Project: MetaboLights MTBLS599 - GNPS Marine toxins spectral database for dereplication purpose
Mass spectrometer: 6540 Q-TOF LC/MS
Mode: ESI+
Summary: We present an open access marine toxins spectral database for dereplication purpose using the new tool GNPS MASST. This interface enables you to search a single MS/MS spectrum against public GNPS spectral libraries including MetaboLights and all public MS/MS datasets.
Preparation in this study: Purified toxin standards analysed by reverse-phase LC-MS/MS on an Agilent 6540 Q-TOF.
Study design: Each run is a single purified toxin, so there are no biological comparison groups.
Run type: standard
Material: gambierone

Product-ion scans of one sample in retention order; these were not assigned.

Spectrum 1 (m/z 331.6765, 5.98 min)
Mass: 60.045, 62.928, 64.927, 67.054, 69.069, 70.065, 71.048, 71.085, 73.027, 73.064, 77.038, 79.053, 81.069, 83.085, 85.100, 87.043, 88.075, 89.059, 91.053, 93.070, 95.085, 97.100, 105.069, 109.100, 119.084, 133.064, 133.085, 283.262
I: 10, 19, 8, 20, 27, 15, 15, 43, 15, 8, 15, 12, 21, 12, 22, 21, 9, 100, 18, 9, 17, 7, 11, 9, 30, 8, 20, 8

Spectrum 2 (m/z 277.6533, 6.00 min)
Mass: 60.044, 60.080, 62.928, 64.927, 67.053, 69.070, 70.065, 71.048, 71.085, 73.028, 73.065, 77.038, 79.053, 81.069, 83.085, 85.100, 87.043, 88.075, 89.059, 91.053, 93.068, 95.085, 105.068, 107.084, 109.100, 119.085, 121.100, 133.085
I: 7, 7, 18, 7, 27, 21, 16, 14, 37, 14, 9, 19, 12, 26, 13, 18, 19, 7, 100, 15, 10, 14, 8, 7, 9, 14, 6, 18

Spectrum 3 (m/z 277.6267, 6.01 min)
Mass: 60.038, 62.922, 64.920, 65.032, 67.047, 69.062, 70.058, 71.041, 71.078, 73.020, 73.056, 77.030, 79.046, 81.061, 83.076, 85.092, 87.035, 88.066, 89.050, 91.044, 93.060, 95.075, 97.055, 107.074, 109.090, 119.073, 121.088, 133.072
I: 7, 16, 6, 6, 24, 27, 16, 14, 35, 14, 9, 15, 13, 20, 13, 16, 13, 9, 100, 13, 12, 17, 6, 6, 10, 12, 7, 15

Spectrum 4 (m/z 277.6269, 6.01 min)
Mass: 60.038, 60.075, 62.922, 64.920, 65.032, 67.047, 69.063, 70.058, 71.042, 71.078, 73.021, 73.057, 77.031, 79.046, 81.061, 83.077, 85.092, 87.035, 88.067, 89.051, 91.045, 95.076, 97.055, 107.075, 109.089, 119.073, 121.087, 133.073
I: 7, 7, 17, 7, 6, 27, 28, 13, 11, 45, 15, 9, 16, 12, 22, 15, 18, 17, 10, 100, 15, 13, 7, 8, 8, 7, 7, 19

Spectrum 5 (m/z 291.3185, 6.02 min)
Mass: 60.043, 60.080, 62.928, 64.927, 67.053, 69.069, 70.065, 71.048, 71.085, 73.028, 73.064, 77.038, 79.054, 81.069, 83.085, 85.101, 87.043, 88.076, 89.059, 91.053, 93.069, 95.085, 97.100, 105.068, 107.084, 109.100, 119.084, 133.085
I: 8, 7, 15, 7, 22, 27, 14, 12, 36, 12, 8, 17, 12, 22, 15, 14, 17, 7, 100, 20, 10, 17, 7, 6, 8, 11, 9, 16

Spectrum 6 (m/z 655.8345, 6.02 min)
Mass: 60.039, 60.074, 62.922, 64.920, 65.031, 67.047, 69.062, 70.058, 71.041, 71.078, 73.020, 73.057, 77.030, 79.045, 81.060, 83.076, 85.092, 87.035, 88.066, 89.050, 91.044, 93.059, 95.074, 97.090, 109.089, 133.072, 184.053, 283.233
I: 9, 5, 15, 8, 6, 22, 22, 15, 7, 38, 11, 9, 14, 12, 21, 12, 13, 13, 8, 100, 12, 8, 14, 6, 7, 13, 6, 5

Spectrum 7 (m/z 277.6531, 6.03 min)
Mass: 60.043, 60.080, 62.928, 65.038, 67.053, 69.069, 70.064, 71.049, 71.085, 73.027, 73.064, 77.038, 79.053, 81.069, 83.085, 85.100, 87.043, 88.075, 89.059, 91.053, 93.070, 95.084, 97.065, 97.101, 109.100, 119.085, 123.079, 133.085
I: 7, 5, 16, 7, 20, 24, 11, 11, 46, 12, 11, 13, 10, 24, 17, 13, 16, 6, 100, 12, 12, 17, 6, 7, 12, 6, 6, 17

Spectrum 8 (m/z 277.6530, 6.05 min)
Mass: 60.044, 60.079, 62.928, 64.927, 65.037, 67.053, 69.069, 70.066, 71.048, 71.085, 73.027, 73.064, 77.038, 79.053, 81.069, 83.084, 85.101, 87.043, 88.075, 89.059, 90.062, 91.054, 93.069, 95.085, 105.069, 107.085, 109.100, 133.085
I: 10, 5, 16, 6, 5, 24, 24, 13, 13, 47, 13, 12, 15, 12, 17, 9, 17, 16, 8, 100, 5, 13, 8, 17, 5, 6, 8, 14

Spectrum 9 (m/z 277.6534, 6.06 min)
Mass: 60.044, 60.081, 62.928, 64.927, 67.053, 69.069, 70.064, 71.048, 71.085, 73.028, 73.064, 77.038, 79.053, 81.069, 83.048, 83.085, 85.101, 87.043, 88.074, 89.059, 91.053, 93.069, 95.085, 105.069, 107.085, 109.100, 133.085, 184.072
I: 11, 7, 17, 7, 24, 26, 20, 17, 53, 9, 24, 17, 12, 19, 6, 13, 20, 19, 8, 100, 15, 9, 19, 7, 9, 9, 19, 7

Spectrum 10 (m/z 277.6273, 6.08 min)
Mass: 60.038, 62.922, 64.920, 67.047, 69.062, 70.058, 71.041, 71.078, 73.021, 73.057, 77.030, 79.046, 81.061, 83.076, 85.092, 87.035, 88.065, 89.050, 91.044, 93.059, 95.076, 97.089, 105.058, 107.074, 109.089, 121.087, 123.067, 133.072
I: 12, 18, 8, 24, 27, 21, 12, 47, 13, 17, 17, 11, 20, 12, 16, 14, 8, 100, 17, 11, 15, 7, 8, 9, 12, 6, 6, 15

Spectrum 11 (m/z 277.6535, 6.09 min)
Mass: 60.044, 60.081, 62.928, 64.927, 67.053, 69.069, 70.064, 71.048, 71.085, 73.028, 73.064, 77.038, 79.053, 81.069, 83.084, 85.100, 87.043, 88.075, 89.059, 91.053, 93.069, 95.084, 97.063, 107.084, 109.100, 119.084, 123.079, 133.086
I: 12, 8, 20, 9, 23, 19, 15, 15, 43, 16, 16, 20, 10, 17, 12, 17, 20, 12, 100, 17, 10, 16, 8, 8, 11, 8, 7, 17

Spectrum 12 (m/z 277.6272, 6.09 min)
Mass: 60.038, 62.922, 64.920, 65.032, 67.047, 69.062, 70.058, 71.041, 71.078, 73.021, 73.057, 77.031, 79.046, 81.061, 83.077, 85.092, 87.035, 88.066, 89.051, 91.045, 93.060, 95.075, 97.091, 105.059, 109.089, 119.073, 123.068, 133.072
I: 9, 20, 8, 7, 28, 24, 15, 15, 41, 14, 11, 16, 12, 17, 17, 19, 20, 11, 100, 20, 12, 15, 8, 9, 10, 7, 8, 21

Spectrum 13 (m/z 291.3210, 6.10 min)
Mass: 60.045, 60.081, 62.928, 65.038, 67.053, 69.069, 70.065, 71.048, 71.085, 73.028, 73.064, 77.038, 79.053, 81.069, 83.085, 85.100, 87.043, 88.075, 89.059, 91.053, 93.068, 95.085, 97.100, 107.083, 109.100, 123.079, 133.085, 283.261
I: 9, 9, 19, 9, 19, 30, 18, 15, 42, 19, 10, 19, 16, 18, 16, 17, 22, 9, 100, 16, 10, 16, 10, 9, 16, 9, 22, 18

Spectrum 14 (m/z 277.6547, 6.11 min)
Mass: 60.044, 62.928, 64.926, 67.053, 69.069, 70.065, 71.049, 71.085, 73.028, 73.064, 77.038, 79.054, 81.069, 83.085, 85.099, 87.043, 88.075, 89.059, 91.053, 93.069, 95.084, 97.100, 107.084, 109.100, 119.084, 123.080, 133.085, 184.073
I: 17, 21, 11, 25, 24, 29, 14, 44, 17, 12, 23, 20, 26, 14, 19, 23, 12, 100, 21, 15, 26, 8, 13, 9, 8, 8, 19, 8

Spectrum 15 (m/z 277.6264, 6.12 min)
Mass: 60.038, 60.074, 62.922, 64.920, 65.031, 67.047, 69.062, 70.058, 71.042, 71.078, 73.021, 73.057, 77.030, 79.046, 81.061, 83.077, 85.092, 87.035, 88.066, 89.050, 91.044, 93.059, 95.075, 97.091, 105.059, 109.089, 119.073, 133.072
I: 21, 9, 21, 10, 8, 22, 29, 22, 19, 33, 17, 12, 26, 14, 22, 16, 16, 17, 7, 100, 18, 11, 21, 8, 7, 14, 10, 20

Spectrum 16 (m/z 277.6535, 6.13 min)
Mass: 60.044, 60.080, 62.928, 64.926, 65.037, 67.053, 69.069, 70.064, 71.048, 71.085, 72.080, 73.027, 73.064, 77.037, 79.054, 81.069, 83.084, 85.100, 87.043, 88.074, 89.059, 91.054, 93.068, 95.085, 105.069, 107.084, 109.099, 133.085
I: 31, 7, 23, 13, 10, 33, 25, 25, 19, 44, 9, 18, 10, 26, 16, 30, 13, 18, 20, 10, 100, 21, 12, 23, 12, 11, 10, 20

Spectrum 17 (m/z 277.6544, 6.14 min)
Mass: 60.044, 60.080, 62.929, 65.038, 67.053, 69.069, 70.065, 71.048, 71.085, 73.028, 77.038, 79.053, 81.069, 83.085, 85.100, 87.043, 88.075, 89.059, 91.053, 93.069, 95.084, 97.100, 101.059, 105.068, 107.085, 109.100, 119.084, 133.085
I: 87, 9, 20, 9, 21, 28, 20, 13, 39, 21, 26, 16, 22, 13, 17, 20, 14, 100, 18, 10, 24, 10, 8, 9, 9, 15, 9, 23

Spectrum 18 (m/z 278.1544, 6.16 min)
Mass: 60.044, 62.928, 64.926, 65.038, 67.054, 69.069, 70.065, 71.048, 71.085, 73.028, 73.065, 77.038, 79.053, 81.069, 83.085, 85.100, 87.043, 88.075, 89.059, 91.054, 93.068, 95.084, 105.068, 107.085, 109.100, 119.084, 133.085, 197.078
I: 100, 18, 7, 6, 20, 20, 33, 10, 32, 13, 6, 23, 15, 18, 12, 11, 17, 24, 81, 12, 11, 16, 5, 10, 7, 7, 22, 6

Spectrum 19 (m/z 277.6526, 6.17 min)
Mass: 60.044, 60.080, 62.928, 64.926, 67.053, 69.069, 70.065, 71.049, 71.085, 73.027, 73.064, 77.038, 79.054, 81.069, 83.084, 85.100, 87.043, 88.074, 89.059, 91.054, 93.069, 95.085, 97.100, 107.084, 109.100, 123.078, 133.085, 197.078
I: 100, 6, 16, 9, 21, 18, 47, 14, 36, 12, 9, 24, 11, 19, 16, 18, 18, 23, 92, 15, 9, 16, 11, 8, 12, 8, 21, 7

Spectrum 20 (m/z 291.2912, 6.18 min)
Mass: 60.038, 60.075, 62.923, 64.920, 65.032, 67.047, 69.063, 70.058, 71.042, 71.078, 73.021, 73.057, 77.030, 79.046, 81.061, 83.077, 85.092, 87.035, 88.067, 89.050, 91.045, 93.060, 95.076, 107.074, 109.090, 133.072, 197.060, 283.233
I: 54, 7, 19, 8, 6, 22, 20, 42, 14, 35, 16, 6, 13, 9, 17, 13, 14, 20, 22, 100, 11, 12, 16, 10, 11, 29, 6, 9

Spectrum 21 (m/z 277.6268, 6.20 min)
Mass: 60.039, 60.075, 62.922, 64.921, 67.047, 69.062, 70.058, 71.041, 71.078, 73.020, 73.039, 73.057, 77.031, 79.046, 81.061, 83.077, 85.092, 87.035, 88.067, 89.050, 91.045, 93.060, 95.075, 97.091, 109.090, 123.067, 133.072, 197.062
I: 19, 5, 15, 6, 20, 15, 20, 12, 26, 9, 5, 6, 16, 11, 15, 9, 10, 16, 11, 100, 10, 8, 13, 5, 7, 5, 26, 5

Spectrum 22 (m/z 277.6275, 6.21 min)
Mass: 60.038, 62.922, 64.921, 67.047, 69.063, 70.058, 71.041, 71.078, 73.021, 73.039, 73.057, 77.031, 79.046, 81.061, 83.076, 85.092, 87.035, 88.067, 89.050, 91.044, 93.060, 95.076, 97.091, 105.059, 109.090, 133.072, 197.061, 207.011
I: 11, 9, 6, 18, 16, 15, 10, 27, 10, 33, 7, 12, 8, 14, 7, 9, 15, 9, 100, 11, 8, 13, 5, 5, 7, 24, 6, 14

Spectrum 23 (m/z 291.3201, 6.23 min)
Mass: 60.044, 62.928, 67.053, 69.069, 70.065, 71.049, 71.084, 73.027, 73.046, 77.038, 79.054, 81.069, 83.085, 85.100, 87.043, 88.074, 89.059, 90.062, 91.054, 93.069, 95.084, 109.099, 133.085, 191.000, 207.031, 208.031, 248.987, 283.261
I: 8, 11, 12, 14, 10, 10, 16, 9, 64, 9, 10, 11, 7, 6, 11, 8, 100, 5, 8, 6, 11, 7, 22, 8, 24, 5, 6, 7

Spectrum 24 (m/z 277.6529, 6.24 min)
Mass: 60.044, 62.928, 67.053, 69.069, 70.065, 71.049, 71.085, 73.028, 73.046, 73.063, 77.038, 79.053, 81.069, 83.084, 85.100, 87.043, 88.075, 89.059, 91.054, 93.069, 95.084, 105.069, 109.099, 121.100, 123.080, 133.085, 191.000, 207.031
I: 7, 8, 11, 9, 8, 9, 13, 5, 39, 6, 7, 7, 8, 5, 6, 11, 5, 100, 7, 5, 7, 4, 5, 4, 4, 21, 4, 18

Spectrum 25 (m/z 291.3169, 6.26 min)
Mass: 60.045, 62.928, 64.926, 67.053, 69.069, 70.064, 71.048, 71.085, 73.028, 73.046, 73.064, 77.038, 79.054, 81.069, 83.085, 85.101, 87.043, 88.074, 89.059, 90.062, 91.054, 93.069, 95.084, 107.084, 109.100, 133.085, 207.031, 283.261
I: 5, 6, 3, 10, 8, 7, 6, 13, 5, 11, 4, 6, 6, 10, 5, 6, 9, 4, 100, 3, 6, 3, 6, 3, 4, 19, 5, 5

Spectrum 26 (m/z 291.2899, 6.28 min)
Mass: 60.039, 62.922, 67.047, 69.063, 70.058, 71.041, 71.078, 73.021, 73.038, 73.057, 77.030, 79.046, 81.061, 83.077, 85.092, 87.035, 88.066, 89.050, 90.054, 91.045, 93.060, 95.075, 105.058, 107.074, 109.090, 119.073, 133.072, 283.233
I: 5, 6, 7, 8, 6, 6, 13, 4, 3, 3, 5, 4, 7, 6, 5, 9, 3, 100, 4, 5, 4, 5, 3, 3, 3, 3, 18, 4

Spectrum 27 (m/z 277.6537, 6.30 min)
Mass: 60.045, 60.080, 62.928, 67.054, 69.069, 70.065, 71.048, 71.085, 73.028, 73.046, 73.064, 77.038, 79.053, 81.069, 83.085, 85.100, 87.043, 88.075, 89.059, 90.062, 91.053, 93.069, 95.085, 105.069, 107.085, 109.100, 123.079, 133.085
I: 3, 3, 6, 8, 10, 6, 4, 12, 5, 3, 3, 5, 5, 8, 6, 5, 8, 3, 100, 4, 5, 3, 6, 3, 2, 4, 3, 15

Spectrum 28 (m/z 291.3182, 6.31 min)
Mass: 60.044, 60.080, 62.928, 64.926, 67.053, 69.069, 70.065, 71.048, 71.085, 73.028, 73.064, 77.038, 79.053, 81.069, 83.085, 85.100, 87.043, 88.074, 89.059, 90.062, 91.054, 93.069, 95.085, 105.069, 107.083, 109.100, 133.085, 283.261
I: 5, 3, 5, 3, 7, 7, 6, 4, 12, 5, 4, 7, 3, 8, 5, 5, 8, 3, 100, 5, 5, 3, 7, 4, 3, 3, 14, 5

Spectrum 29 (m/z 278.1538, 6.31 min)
Mass: 60.045, 62.928, 67.054, 69.069, 70.065, 71.048, 71.085, 73.027, 73.063, 77.038, 79.054, 81.069, 83.085, 85.100, 87.043, 88.074, 89.059, 90.062, 91.054, 93.069, 95.085, 97.101, 105.068, 107.084, 109.100, 119.084, 123.079, 133.085
I: 4, 6, 8, 7, 5, 5, 14, 5, 2, 8, 4, 8, 5, 6, 8, 2, 100, 4, 7, 6, 7, 3, 5, 3, 3, 2, 3, 12

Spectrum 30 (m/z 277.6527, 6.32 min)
Mass: 60.044, 62.928, 64.926, 67.053, 69.069, 70.065, 71.048, 71.085, 73.028, 73.064, 77.038, 79.053, 81.069, 83.085, 85.101, 87.043, 89.059, 90.062, 91.054, 93.069, 95.085, 105.069, 107.084, 109.100, 119.084, 121.099, 133.085, 135.042
I: 4, 6, 3, 8, 7, 6, 5, 12, 6, 5, 7, 5, 8, 5, 6, 10, 100, 5, 7, 4, 7, 4, 3, 4, 3, 3, 13, 3

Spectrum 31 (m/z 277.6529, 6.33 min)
Mass: 60.044, 62.928, 64.926, 65.038, 67.053, 69.069, 70.065, 71.048, 71.085, 73.028, 73.064, 77.038, 79.053, 81.069, 83.084, 85.100, 87.043, 88.074, 89.059, 90.062, 91.053, 93.069, 95.085, 105.069, 107.084, 109.099, 123.079, 133.085
I: 5, 9, 3, 3, 7, 8, 5, 5, 14, 6, 4, 10, 5, 9, 5, 5, 8, 3, 100, 3, 7, 4, 6, 3, 3, 4, 3, 12

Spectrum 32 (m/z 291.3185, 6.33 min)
Mass: 60.044, 62.928, 67.053, 69.069, 70.065, 71.048, 71.085, 73.028, 73.064, 77.038, 79.054, 81.069, 83.085, 85.101, 87.043, 88.075, 89.059, 90.062, 91.053, 93.069, 95.084, 97.100, 105.068, 109.100, 133.085, 135.043, 161.095, 283.262
I: 5, 8, 8, 7, 6, 4, 15, 6, 4, 8, 4, 9, 5, 7, 9, 4, 100, 5, 8, 4, 6, 3, 4, 5, 14, 4, 4, 6

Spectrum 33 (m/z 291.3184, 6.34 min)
Mass: 60.045, 60.080, 62.928, 64.927, 67.053, 69.069, 70.064, 71.049, 71.085, 73.028, 73.064, 77.038, 79.053, 81.069, 83.085, 85.101, 87.043, 89.059, 90.062, 91.053, 93.069, 95.084, 105.069, 107.048, 109.100, 133.085, 135.043, 283.261
I: 4, 3, 9, 3, 10, 10, 8, 6, 16, 6, 4, 10, 6, 9, 6, 7, 9, 100, 5, 7, 5, 9, 3, 4, 5, 15, 5, 6

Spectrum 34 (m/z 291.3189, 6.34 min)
Mass: 60.044, 62.928, 64.926, 67.053, 69.069, 70.064, 71.049, 71.085, 73.027, 77.038, 79.053, 81.068, 83.085, 85.100, 87.044, 88.075, 89.059, 90.062, 91.053, 93.068, 95.085, 105.068, 107.084, 109.100, 123.079, 133.085, 135.042, 283.262
I: 4, 8, 4, 12, 8, 7, 6, 14, 6, 10, 5, 10, 5, 8, 12, 3, 100, 4, 7, 5, 8, 5, 5, 6, 4, 13, 4, 6

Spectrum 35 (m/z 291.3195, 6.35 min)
Mass: 62.928, 64.926, 67.054, 69.069, 70.065, 71.048, 71.085, 73.028, 73.064, 77.038, 79.053, 81.069, 83.084, 85.100, 87.043, 89.059, 90.062, 91.053, 93.069, 95.084, 97.064, 97.100, 105.069, 107.085, 109.099, 121.099, 133.085, 283.261
I: 6, 3, 9, 10, 8, 4, 19, 7, 4, 11, 6, 7, 8, 7, 10, 100, 5, 7, 4, 8, 3, 4, 4, 4, 4, 5, 15, 6

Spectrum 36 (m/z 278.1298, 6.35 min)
Mass: 60.039, 62.923, 64.920, 67.048, 69.063, 70.058, 71.042, 71.079, 73.021, 73.057, 77.031, 79.046, 81.062, 83.077, 85.093, 87.035, 88.068, 89.051, 90.054, 91.045, 93.061, 95.076, 105.060, 107.075, 109.090, 121.088, 123.069, 133.073
I: 4, 9, 4, 14, 11, 9, 8, 21, 8, 6, 10, 6, 11, 8, 8, 11, 4, 100, 6, 8, 5, 10, 5, 4, 6, 4, 4, 15

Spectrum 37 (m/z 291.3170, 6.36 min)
Mass: 60.044, 62.928, 65.038, 67.053, 69.069, 70.065, 71.048, 71.085, 73.027, 73.064, 77.038, 79.054, 81.069, 83.084, 85.100, 87.043, 88.074, 89.059, 91.054, 93.068, 95.085, 97.100, 105.068, 107.085, 109.100, 123.080, 133.085, 283.262
I: 5, 10, 4, 13, 10, 10, 8, 19, 6, 4, 14, 6, 11, 9, 7, 10, 7, 100, 8, 6, 10, 6, 6, 6, 7, 4, 15, 8

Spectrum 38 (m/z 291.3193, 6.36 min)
Mass: 60.044, 62.928, 64.926, 67.054, 69.069, 70.065, 71.048, 71.085, 73.028, 77.038, 79.053, 81.069, 83.085, 85.100, 87.043, 88.075, 89.059, 90.063, 91.054, 93.068, 95.084, 97.100, 107.085, 109.100, 119.084, 121.100, 133.085, 283.261
I: 7, 10, 4, 15, 15, 8, 10, 17, 9, 10, 7, 13, 8, 9, 10, 4, 100, 5, 13, 7, 12, 5, 5, 7, 5, 4, 14, 9

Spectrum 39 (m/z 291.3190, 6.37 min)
Mass: 60.044, 62.928, 65.038, 67.053, 69.069, 70.064, 71.048, 71.085, 73.028, 73.064, 77.038, 79.053, 81.069, 83.084, 85.100, 87.043, 88.075, 89.059, 91.054, 93.068, 95.084, 97.100, 105.069, 107.084, 109.099, 121.100, 133.085, 283.261
I: 8, 12, 5, 16, 14, 10, 9, 24, 10, 5, 12, 10, 14, 7, 13, 12, 5, 100, 12, 7, 19, 5, 6, 7, 10, 8, 18, 10

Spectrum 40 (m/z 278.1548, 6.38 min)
Mass: 60.044, 62.929, 64.926, 65.038, 67.054, 69.069, 70.064, 71.048, 71.085, 73.028, 73.064, 77.038, 79.053, 81.069, 83.084, 85.100, 87.043, 89.059, 91.053, 93.069, 95.084, 97.064, 97.101, 105.068, 107.084, 109.100, 123.079, 133.085
I: 9, 10, 6, 5, 15, 14, 11, 10, 25, 8, 6, 11, 9, 18, 8, 10, 12, 100, 10, 8, 13, 6, 5, 7, 7, 7, 5, 13

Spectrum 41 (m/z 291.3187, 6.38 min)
Mass: 60.080, 62.928, 67.053, 69.069, 70.065, 71.048, 71.085, 73.028, 77.038, 79.053, 81.069, 83.049, 83.085, 85.100, 87.043, 88.075, 89.059, 91.054, 93.069, 95.085, 97.065, 105.068, 107.085, 109.100, 121.099, 123.079, 133.085, 283.261
I: 7, 13, 16, 17, 13, 10, 29, 14, 12, 11, 17, 6, 12, 10, 17, 7, 100, 18, 8, 16, 7, 7, 7, 7, 6, 7, 17, 11

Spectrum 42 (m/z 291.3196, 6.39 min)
Mass: 60.044, 62.928, 64.927, 67.054, 69.069, 70.065, 71.048, 71.085, 73.028, 77.038, 79.054, 81.069, 83.085, 85.101, 87.043, 88.075, 89.059, 91.054, 93.068, 95.084, 97.100, 107.084, 109.100, 119.084, 121.100, 123.080, 133.085, 283.262
I: 7, 14, 6, 19, 19, 12, 13, 25, 11, 14, 9, 18, 11, 11, 16, 8, 100, 19, 9, 21, 8, 8, 11, 7, 7, 7, 18, 13

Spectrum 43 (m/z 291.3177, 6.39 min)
Mass: 60.044, 60.080, 62.928, 65.038, 67.054, 69.069, 70.065, 71.048, 71.085, 73.027, 77.038, 79.053, 81.069, 83.085, 85.100, 87.043, 88.075, 89.059, 91.053, 93.069, 95.085, 105.069, 107.084, 109.100, 121.099, 123.079, 133.085, 283.262
I: 9, 6, 13, 6, 19, 17, 12, 10, 23, 8, 13, 9, 13, 11, 13, 13, 6, 100, 27, 9, 17, 7, 8, 9, 6, 7, 18, 10

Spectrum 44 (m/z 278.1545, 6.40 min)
Mass: 60.044, 62.928, 64.926, 67.053, 69.069, 70.065, 71.049, 71.085, 73.028, 77.037, 79.053, 81.069, 83.085, 85.100, 87.043, 89.059, 91.053, 93.069, 95.084, 97.100, 105.069, 107.084, 109.100, 119.084, 121.100, 123.079, 133.085, 133.096
I: 12, 14, 8, 18, 21, 14, 8, 29, 14, 13, 10, 15, 13, 12, 16, 100, 27, 12, 17, 7, 7, 8, 10, 8, 7, 7, 15, 7

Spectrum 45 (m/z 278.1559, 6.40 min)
Mass: 60.044, 60.081, 62.928, 64.927, 65.038, 67.053, 69.069, 70.065, 71.049, 71.085, 73.028, 77.038, 79.053, 81.069, 83.085, 85.100, 87.043, 88.075, 89.059, 91.053, 93.069, 95.084, 97.100, 105.069, 107.085, 109.100, 119.083, 133.085
I: 10, 8, 12, 7, 7, 23, 21, 14, 11, 24, 11, 13, 9, 18, 14, 15, 16, 9, 100, 23, 9, 16, 7, 6, 6, 9, 7, 20

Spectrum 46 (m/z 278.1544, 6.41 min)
Mass: 60.044, 62.928, 64.926, 65.038, 67.053, 69.069, 70.065, 71.048, 71.085, 73.028, 73.064, 77.038, 79.053, 81.069, 83.085, 85.100, 87.043, 88.075, 89.059, 91.053, 93.069, 95.085, 105.070, 107.084, 109.100, 121.100, 123.079, 133.086
I: 9, 12, 7, 6, 16, 19, 10, 11, 27, 11, 6, 13, 10, 17, 13, 15, 13, 8, 100, 19, 8, 15, 6, 10, 8, 6, 8, 15

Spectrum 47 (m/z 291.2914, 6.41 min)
Mass: 60.039, 60.075, 62.922, 67.047, 69.063, 70.058, 71.042, 71.079, 73.021, 73.057, 77.031, 79.046, 81.061, 83.077, 85.092, 87.035, 88.066, 89.051, 90.053, 91.045, 93.060, 95.076, 97.091, 107.075, 109.090, 123.068, 133.073, 283.236
I: 8, 8, 16, 22, 20, 12, 10, 34, 10, 7, 12, 13, 18, 12, 12, 18, 11, 100, 7, 21, 10, 17, 7, 7, 10, 8, 18, 21

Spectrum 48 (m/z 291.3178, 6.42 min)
Mass: 60.044, 62.928, 64.927, 67.053, 69.069, 70.065, 71.048, 71.085, 72.081, 73.028, 73.065, 77.038, 79.053, 81.069, 83.085, 85.100, 87.043, 88.075, 89.059, 91.053, 93.068, 95.084, 105.069, 107.085, 109.100, 121.099, 133.085, 283.262
I: 7, 16, 7, 27, 19, 15, 14, 36, 7, 14, 9, 14, 9, 21, 14, 17, 14, 10, 100, 20, 9, 16, 7, 11, 9, 8, 21, 16

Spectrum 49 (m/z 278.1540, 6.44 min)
Mass: 60.044, 62.928, 67.054, 69.069, 70.065, 71.048, 71.085, 73.027, 73.064, 77.038, 79.053, 81.069, 83.084, 85.100, 87.043, 88.075, 89.059, 90.062, 91.054, 93.068, 95.084, 97.065, 97.100, 107.084, 109.100, 121.099, 123.080, 133.085
I: 9, 16, 15, 24, 15, 13, 37, 18, 9, 16, 12, 17, 13, 15, 16, 7, 100, 7, 14, 7, 18, 7, 10, 7, 10, 7, 6, 17

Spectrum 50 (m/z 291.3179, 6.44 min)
Mass: 60.044, 60.080, 62.928, 64.926, 67.053, 69.069, 70.065, 71.049, 71.085, 73.028, 73.064, 77.037, 79.053, 81.069, 83.085, 85.100, 87.043, 88.075, 89.059, 91.054, 93.069, 95.085, 97.100, 105.068, 107.084, 109.100, 133.086, 283.261
I: 11, 7, 18, 7, 19, 19, 16, 15, 32, 18, 7, 13, 11, 20, 13, 15, 15, 9, 100, 16, 9, 17, 7, 9, 7, 11, 18, 16

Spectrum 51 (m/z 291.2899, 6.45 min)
Mass: 60.038, 60.074, 62.922, 67.047, 69.063, 70.057, 71.041, 71.078, 73.020, 73.056, 77.030, 79.045, 81.061, 83.077, 85.092, 87.034, 88.066, 89.050, 91.044, 93.060, 95.075, 97.054, 97.090, 109.089, 121.088, 123.067, 133.072, 283.234
I: 12, 6, 14, 19, 23, 15, 14, 35, 15, 9, 15, 12, 20, 14, 15, 17, 9, 100, 15, 10, 19, 7, 7, 11, 7, 8, 16, 19
